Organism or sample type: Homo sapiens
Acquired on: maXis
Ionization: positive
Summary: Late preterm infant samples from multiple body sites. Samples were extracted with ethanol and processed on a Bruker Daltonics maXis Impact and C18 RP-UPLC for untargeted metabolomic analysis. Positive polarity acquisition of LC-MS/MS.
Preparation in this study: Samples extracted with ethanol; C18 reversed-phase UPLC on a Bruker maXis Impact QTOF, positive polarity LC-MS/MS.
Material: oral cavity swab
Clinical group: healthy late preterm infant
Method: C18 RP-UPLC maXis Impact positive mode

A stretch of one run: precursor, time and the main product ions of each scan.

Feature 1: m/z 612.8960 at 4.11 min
87.0470:9 89.0618:59 102.0692:11 107.0495:13 115.0405:7 124.0847:18 133.0538:5 133.0886:100 134.0919:7 144.0798:15 146.0975:8 155.1035:13 166.0965:9 175.1002:7 177.1163:47 178.1188:5 181.0549:17 189.1308:5 199.1312:7 221.1434:10 283.1773:21 611.3386:26

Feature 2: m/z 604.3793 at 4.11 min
80.0566:13 87.0454:8 89.0615:56 102.0700:17 124.0841:14 133.0887:100 134.0919:6 146.0985:8 155.1039:12 166.0915:8 168.1096:6 175.0985:6 177.1153:31 181.0551:5 221.1403:9 289.1472:7 291.1673:7 337.1140:14 365.1449:5 601.3431:10 601.8474:5 602.3456:6

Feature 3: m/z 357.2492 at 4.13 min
84.0829:100 85.0842:5 105.0362:28 105.0724:11 107.0878:8 109.0665:6 119.0894:14 129.1054:61 130.0901:77 133.1049:17 137.0617:6 141.0598:6 147.1187:51 148.1215:5 154.1637:20 163.0799:29 165.1312:6 193.1286:19 243.1788:6 293.2285:5 321.2262:24 357.2495:21

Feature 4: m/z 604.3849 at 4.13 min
87.0468:14 89.0623:50 102.0696:11 124.0828:17 133.0894:100 134.0939:6 146.0985:10 149.0632:11 155.1022:8 163.0805:8 170.0666:6 177.1173:17 181.0521:7 213.1249:5 267.0629:8 289.1486:10 301.1078:6 337.1117:22 365.1469:11 409.0660:14 457.1977:6 602.3582:8

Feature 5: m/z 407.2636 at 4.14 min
105.0371:11 109.0696:8 149.0648:13 149.0973:6 191.1589:10 215.0293:7 231.1514:12 233.0823:7 251.1342:70 252.1363:13 257.0494:9 287.2208:8 289.2357:8 315.2138:8 333.2268:34 334.2263:8 347.2482:6 359.2417:7 389.2033:8 405.2032:25 405.2420:9 407.2639:100

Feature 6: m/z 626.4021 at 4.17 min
89.0622:5 133.0914:5 151.0439:16 177.1174:3 229.1644:2 477.0144:2 479.0081:4 540.0261:3 541.0283:8 542.0322:2 559.0380:2 622.0510:4 623.0527:100 624.0539:26

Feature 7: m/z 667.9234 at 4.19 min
89.0628:56 102.0690:7 124.0855:19 133.0909:100 134.0946:9 144.0834:18 155.1064:20 166.0967:13 175.1042:6 177.1188:36 188.1126:8 199.1355:6 221.1483:13 323.1965:7 337.1217:12 338.1193:7 351.1958:11 351.2326:26 353.1699:6 357.2510:8 365.1368:6 622.0594:8

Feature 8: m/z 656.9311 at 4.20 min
87.0477:3 89.0628:11 102.0712:2 107.0528:5 133.0704:2 133.0911:17 144.0823:3 149.0654:4 177.1188:5 181.0565:100 182.0604:8 199.0692:8 221.1465:2 283.0926:2 325.1085:3 337.1145:4 338.1217:3 339.1253:2 343.1153:10 344.1186:2 557.2390:3 655.3715:3

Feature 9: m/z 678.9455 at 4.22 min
87.0474:3 89.0637:11 124.0849:3 133.0914:22 155.1031:3 177.1198:9 182.0621:3 221.1457:3 243.1088:3 337.1179:64 337.2132:4 338.1200:9 351.2281:5 363.1924:4 365.1490:100 365.2040:6 366.1527:20 367.1557:3 367.2222:7 391.1057:3 677.3519:3 677.3962:3

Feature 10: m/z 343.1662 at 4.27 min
81.0735:8 95.0890:8 97.0676:7 105.0368:100 105.0724:7 107.0873:9 109.1035:8 123.0828:13 125.1006:7 127.1156:7 135.0842:8 135.1216:6 145.0697:10 147.1214:6 149.0640:6 151.1169:5 153.0963:7 155.1138:8 163.0811:98 164.0837:12 183.1068:5 223.1543:7

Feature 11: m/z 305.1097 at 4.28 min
93.0717:5 105.0375:7 120.0839:6 123.0764:6 131.0843:5 135.0868:6 137.0896:9 161.0993:6 179.0066:6 179.1296:11 190.1300:7 192.1433:12 215.0310:7 221.1194:5 247.0941:15 262.2260:14 290.2229:100 291.2315:6 303.1631:7 303.2192:8

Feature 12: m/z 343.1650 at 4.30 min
91.0584:5 95.0876:4 105.0369:94 106.0387:6 107.0907:6 123.0847:13 125.1001:6 127.1163:7 135.0843:5 137.0991:6 145.0703:5 149.1022:7 153.0965:5 155.1121:6 163.0807:100 163.1185:6 164.0826:6 165.1326:4 181.0569:4 189.1344:4 193.1029:4 268.2161:4

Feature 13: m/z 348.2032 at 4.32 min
107.0881:11 110.0737:18 119.0889:5 123.0840:10 125.0998:6 127.1151:8 135.0855:7 149.0638:6 149.0997:11 151.1179:5 155.1115:7 165.1336:9 189.1333:7 193.1655:11 211.1761:8 275.2109:6 293.2193:8 302.1956:100 303.2000:18 333.2136:12 334.2162:5 348.2031:19

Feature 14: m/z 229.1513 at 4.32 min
81.0728:7 95.0509:9 95.0862:7 97.0688:8 105.0368:100 105.0714:7 106.0374:8 119.0892:6 123.1223:8 147.1223:6 149.0656:72 150.0673:6 157.1108:5 160.9965:5 175.1177:8 197.0188:6 215.0296:13

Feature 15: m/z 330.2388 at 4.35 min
95.0882:3 97.0671:3 105.0363:26 106.0398:3 121.1052:3 123.0835:2 125.0637:13 127.1164:6 135.1209:3 149.0644:100 149.1012:3 150.0669:7 163.1169:4 181.1273:4 191.1132:5 209.1242:23 210.1276:3 277.1889:2 295.1996:2

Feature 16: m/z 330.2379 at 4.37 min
105.0364:27 125.0636:5 127.1150:3 149.0644:100 150.0671:6 163.1169:2 191.1104:3 209.1241:12

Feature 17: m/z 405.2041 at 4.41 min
95.0516:16 97.1044:20 105.0363:17 105.0734:13 107.0880:21 123.0839:25 125.0638:23 125.1001:42 131.0892:53 133.1037:17 143.0746:29 149.0632:17 149.1007:79 151.0810:12 171.1083:19 189.1162:31 199.1042:24 217.1133:21 227.1339:67 245.1475:26 387.2140:22 405.2014:100

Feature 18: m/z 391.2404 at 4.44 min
83.0885:93 97.1036:56 107.0887:32 111.0837:76 125.1004:100 129.0955:36 157.0925:88 171.1067:43 175.1034:82 189.1174:71 197.0197:33 213.1199:79 215.0308:47 217.1522:72 227.1356:54 231.1322:61 245.1418:63 355.2221:37 373.2356:94 374.2786:37 389.2079:53 389.2541:32

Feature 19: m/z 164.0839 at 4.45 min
77.0411:20 95.0515:29 105.0378:100 106.0402:8

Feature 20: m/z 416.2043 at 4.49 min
89.0627:3 99.0472:5 105.0359:11 145.0537:5 149.0641:100 150.0683:11 193.0914:4 233.1092:7 413.2570:3

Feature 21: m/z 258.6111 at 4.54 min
77.0405:3 95.0517:7 105.0364:100 106.0401:9 115.0092:2 131.0060:2 133.0211:2 160.9959:8 163.0802:37 164.0841:6 179.0067:21 180.0108:3 191.0650:2 197.0185:43 198.0218:3 211.0334:4 215.0291:66 216.0328:5 229.0461:3 233.0399:4

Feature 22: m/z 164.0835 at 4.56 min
77.0409:21 95.0517:30 105.0375:100 106.0406:8

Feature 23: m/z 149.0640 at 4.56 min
77.0405:25 95.0510:31 96.0536:4 105.0373:100 106.0409:7 149.0640:18

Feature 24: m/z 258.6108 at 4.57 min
77.0399:5 95.0515:5 105.0364:100 106.0398:10 151.0323:3 160.9959:9 163.0802:35 164.0833:5 179.0067:22 191.0647:3 193.0230:2 197.0181:38 198.0195:2 211.0366:4 215.0291:68 216.0345:6 229.0451:4 233.0413:5

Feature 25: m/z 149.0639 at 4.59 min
77.0402:20 95.0514:40 96.0545:4 105.0368:100 106.0399:10 149.0654:20

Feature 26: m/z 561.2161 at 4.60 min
133.0872:3 160.9955:7 179.0074:13 197.0172:19 198.0208:3 215.0286:44 216.0329:3 233.0415:3 237.0489:4 255.0617:7 261.1172:15 277.0858:3 295.0933:38 296.0953:5 313.1043:48 314.1094:12 321.1769:6 323.0901:100 324.0937:20 341.1006:85 342.1020:15 515.2092:4

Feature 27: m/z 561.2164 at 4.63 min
160.9963:4 163.0808:4 179.0078:8 197.0183:22 215.0294:34 216.0323:4 237.0501:4 255.0608:9 261.1166:8 277.0840:4 295.0940:47 296.0985:5 313.1046:58 314.1089:9 323.0894:100 323.1924:3 324.0940:17 325.0969:4 341.1004:84 342.1045:12 399.1232:4 515.2125:3

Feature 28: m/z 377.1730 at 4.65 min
105.0363:25 145.0748:9 154.0802:4 160.9956:9 173.0546:3 179.0066:21 191.0648:13 197.0180:40 197.0890:23 206.0945:13 209.0750:12 215.0292:75 216.0318:7 233.0392:4 255.0611:5 258.1094:100 259.1133:5 277.0828:9 295.0938:52 296.0979:7 313.1044:30 314.1078:3

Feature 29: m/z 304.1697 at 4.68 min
105.0362:25 160.9958:11 179.0067:25 191.0624:19 197.0176:57 209.0762:9 213.0822:7 215.0285:100 216.0318:11 217.0792:12 229.0793:9 231.0964:28 247.0927:32 251.1044:8 253.1199:10 257.1124:9 269.1114:46 270.1159:8 271.1285:18 287.1239:64 288.1275:8 295.0953:12

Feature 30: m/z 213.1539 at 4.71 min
67.0576:2 77.0398:6 79.0562:5 81.0716:4 91.0551:6 93.0721:9 95.0514:11 95.0894:2 105.0360:100 105.0713:2 106.0394:9 107.0877:3 109.0692:2 131.0887:4 133.1027:3 149.0629:42 150.0668:8

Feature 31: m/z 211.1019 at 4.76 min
77.0405:8 95.0508:13 105.0356:100 106.0390:7 149.0630:46 150.0674:3 169.0794:3 193.0805:2

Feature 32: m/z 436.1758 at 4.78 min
105.0359:2 131.0875:4 133.1046:5 149.0633:2 157.1036:3 175.1160:25 176.1184:4 191.0727:2 233.0833:2 235.1382:40 236.1415:12 243.0897:4 313.1351:2 317.1442:14 318.1443:2 347.1201:5 377.1664:35 378.1690:7 417.2726:2 433.2320:4 433.2649:6 436.1762:100

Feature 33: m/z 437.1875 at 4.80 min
125.0980:2 131.0885:2 133.1039:3 142.0798:2 175.1147:12 235.1382:22 236.1401:5 246.1498:3 317.1443:5 377.1658:17 378.1707:4 435.1722:100 435.2413:6 435.2814:8 437.1841:9

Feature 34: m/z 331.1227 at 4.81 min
105.0358:29 149.0627:100 150.0670:10 177.0940:3 197.0165:2 209.0654:3 215.0271:4 331.1235:16

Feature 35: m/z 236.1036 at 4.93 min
95.0519:9 105.0356:100 106.0396:4 112.9932:3 119.0036:3 123.0449:3 131.0052:3 131.0851:3 149.0099:3 153.0276:4 163.0785:23 171.0345:3 189.0486:11 209.0511:3 227.0628:4 231.0599:4

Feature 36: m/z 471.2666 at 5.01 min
125.1002:5 139.0802:5 149.0629:5 155.1100:6 163.1105:4 171.1079:4 173.0982:4 175.1168:5 181.1237:6 191.1109:5 199.1463:3 215.0261:4 227.1293:8 233.0824:29 234.0880:4 247.0877:5 259.0999:5 261.0675:5 261.1146:100 262.1180:16 263.0918:4 285.1134:4

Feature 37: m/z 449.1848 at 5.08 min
97.1031:1 121.1012:2 125.0970:2 139.1137:2 145.1022:1 149.0626:3 171.1039:2 189.1133:1 203.1347:2 215.0263:1 227.1295:3 229.0682:1 233.0805:2 241.1444:3 245.1401:2 259.1603:3 327.1436:1 333.0995:28 334.1023:5 447.2404:3 447.2817:3 449.1844:100

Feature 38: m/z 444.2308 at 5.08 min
105.0347:22 125.0970:6 135.1175:5 139.1139:6 143.0888:6 145.0536:7 149.0613:100 150.0649:11 159.0691:9 159.1197:4 163.0792:9 193.0873:5 203.1333:4 217.1420:5 227.1302:6 233.0803:19 241.1482:7 253.1459:6 259.1546:6 333.0976:7 351.1491:5 442.2609:6

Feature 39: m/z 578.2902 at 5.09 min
95.0507:8 143.0874:31 157.1037:5 159.1181:12 183.1193:6 201.1305:47 202.1337:6 261.1138:56 261.1516:19 262.1190:12 265.1424:5 337.1103:100 338.1140:36 339.1148:7 365.1412:21 366.1439:5 387.2100:5 403.1812:8 463.1992:10 523.2209:20 575.3345:11 576.3278:5

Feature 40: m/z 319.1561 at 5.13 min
95.0859:8 97.0662:6 105.0345:15 109.1019:6 119.0890:7 134.9967:5 149.0618:9 150.0649:14 151.0683:13 197.1150:18 215.0266:14 319.1559:100

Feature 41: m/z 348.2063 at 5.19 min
105.0338:6 113.0608:100 114.0656:7 121.0301:24 149.0614:21 150.0637:3 165.0568:32 166.0618:2 215.0266:3

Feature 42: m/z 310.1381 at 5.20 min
95.0855:20 105.0342:47 105.0724:18 107.0482:16 107.0842:26 123.0441:18 123.0771:20 125.0980:17 147.1164:16 149.0591:26 149.0969:51 155.1091:16 159.1183:26 166.1282:16 169.0938:17 177.1292:20 195.1863:25 197.0145:28 215.0267:40 237.1045:27 257.1929:24 310.1405:100

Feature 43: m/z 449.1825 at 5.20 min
83.0491:5 105.0346:14 125.0970:4 149.0253:14 149.0621:82 150.0660:8 163.0776:5 175.0177:5 205.0914:5 229.0716:28 231.0894:7 233.0796:5 261.1532:6 291.1612:5 327.1487:16 337.0289:40 338.0261:5 393.0893:31 446.2682:5 447.2453:12 447.2774:24 449.1849:100

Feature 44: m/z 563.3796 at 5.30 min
97.1026:1 105.0350:1 125.0964:1 133.1038:1 143.0872:1 157.1049:1 159.1184:1 189.1162:1 201.1302:1 213.1125:1 227.1287:4 245.1409:1 261.1098:2 323.1805:1 337.1054:2 353.1069:2 373.1886:1 415.2339:1 421.2570:1 560.3117:1 561.3481:5 563.3809:100

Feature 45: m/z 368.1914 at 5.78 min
106.9885:3 134.9836:21 152.9944:89 153.9980:4 162.9787:46 180.9894:100 181.9928:6 198.9997:15 237.0516:3

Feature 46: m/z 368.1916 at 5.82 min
106.9882:3 134.9834:22 149.0592:2 152.9944:90 153.9983:2 162.9783:46 171.0034:3 180.9892:100 181.9931:6 198.9997:16 237.0542:2

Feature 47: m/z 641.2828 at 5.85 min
149.0602:4 189.1140:4 227.1272:60 228.1293:7 245.0663:6 263.0799:27 264.0799:5 301.0952:9 324.1391:4 335.2171:4 337.1030:11 371.2072:3 397.1565:4 415.1625:13 453.1785:77 454.1812:21 455.1835:4 471.1882:38 472.1880:9 639.3271:6 639.3710:4 641.2820:100

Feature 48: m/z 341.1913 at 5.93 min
95.0492:4 95.0839:8 105.0325:100 106.0360:4 109.0629:4 119.0843:5 149.0588:6 149.0953:5 151.0717:5 163.0745:90 164.0771:7 172.9438:4 207.1395:4 259.1625:4 273.0988:4 285.1316:4 341.1948:16

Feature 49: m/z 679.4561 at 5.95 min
143.1051:1 149.0581:1 163.0741:1 189.1240:1 191.1064:1 233.1120:1 335.2191:2 337.1030:12 338.1064:2 363.1222:4 364.1171:1 365.0731:1 365.1336:22 365.2266:1 366.1375:5 366.2359:1 367.2076:2 381.1312:1 677.3102:1 677.3693:1 677.4266:2 679.4565:100

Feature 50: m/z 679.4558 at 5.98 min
123.0769:1 125.0938:1 149.0564:1 227.1255:1 307.1894:1 335.2202:2 337.1030:23 338.1069:6 363.1186:4 364.1236:1 365.1338:40 365.1935:2 365.2263:3 366.1380:13 367.1343:1 367.2029:3 368.2072:1 676.4254:1 677.3505:1 677.4357:2 679.4553:100

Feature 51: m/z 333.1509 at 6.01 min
105.0326:28 106.0359:2 149.0587:100 150.0620:11 197.0112:3 215.0213:4

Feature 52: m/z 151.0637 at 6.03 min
77.0380:28 78.0413:3 95.0482:34 96.0516:4 105.0342:100 106.0374:15 149.0587:19

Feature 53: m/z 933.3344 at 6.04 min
469.0438:7 619.2206:100 620.2235:35 621.2226:11 622.2229:2 637.2307:11 638.2335:4

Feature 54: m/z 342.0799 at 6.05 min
77.0375:5 95.0485:8 105.0326:100 106.0362:8 133.1011:3 149.0585:75 150.0619:8 150.9832:18 151.9858:2 163.0739:12 168.9927:10 176.9982:5 194.9733:4 195.0089:13 212.9830:20 220.9862:6 230.9931:6 238.9985:20 257.0077:4 265.0118:6 283.0248:27 284.0290:3

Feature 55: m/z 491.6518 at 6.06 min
105.0325:42 106.0359:3 149.0586:62 150.0620:7 179.0006:4 197.0110:7 215.0210:11 267.0519:6 273.0757:3 285.0620:9 334.0944:100 335.0970:12 336.0912:2 345.0621:3 371.0778:12 372.0810:3 389.0884:9 390.0908:2 475.1031:30 476.1069:8

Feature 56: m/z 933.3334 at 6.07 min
469.0442:8 619.2202:100 620.2237:35 621.2213:11 622.2238:2 637.2299:11 638.2319:4

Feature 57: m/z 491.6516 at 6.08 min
105.0323:45 106.0358:4 149.0583:70 150.0614:8 160.9894:2 179.0001:5 197.0102:8 215.0208:13 267.0521:7 273.0752:3 285.0622:10 334.0937:100 335.0965:12 336.0917:3 345.0616:4 371.0769:14 372.0802:3 389.0876:9 390.0912:2 475.1023:31 476.1056:9

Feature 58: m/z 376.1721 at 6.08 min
105.0322:21 149.0582:100 150.0613:11

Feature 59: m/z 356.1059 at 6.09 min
105.0322:37 106.0356:2 119.0481:7 149.0582:100 150.0612:4 179.0004:4 197.0104:6 215.0207:11 267.0525:3 285.0636:4 311.0784:4

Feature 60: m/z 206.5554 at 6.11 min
77.0365:12 95.0475:24 96.0491:6 105.0329:100 106.0375:6 116.9991:6 150.9811:14 160.9892:23 168.9925:7 178.9994:49 197.0103:89 198.0130:6 199.0450:5

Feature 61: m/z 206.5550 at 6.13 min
77.0387:15 95.0462:25 105.0318:100 106.0417:7 150.9824:7 160.9896:9 179.0002:48 197.0096:63

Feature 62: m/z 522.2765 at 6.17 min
95.0848:2 105.0313:12 106.0472:4 149.0577:100 150.0610:11 163.0749:3 193.0849:6 251.0685:2 261.1068:4 262.9911:3 333.0899:4 334.0941:3 337.1238:3 337.2702:17 338.2721:3 403.1292:3 409.1191:3 519.3237:2

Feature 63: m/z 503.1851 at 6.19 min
99.0427:3 105.0319:12 149.0578:100 150.0614:11 193.0841:4
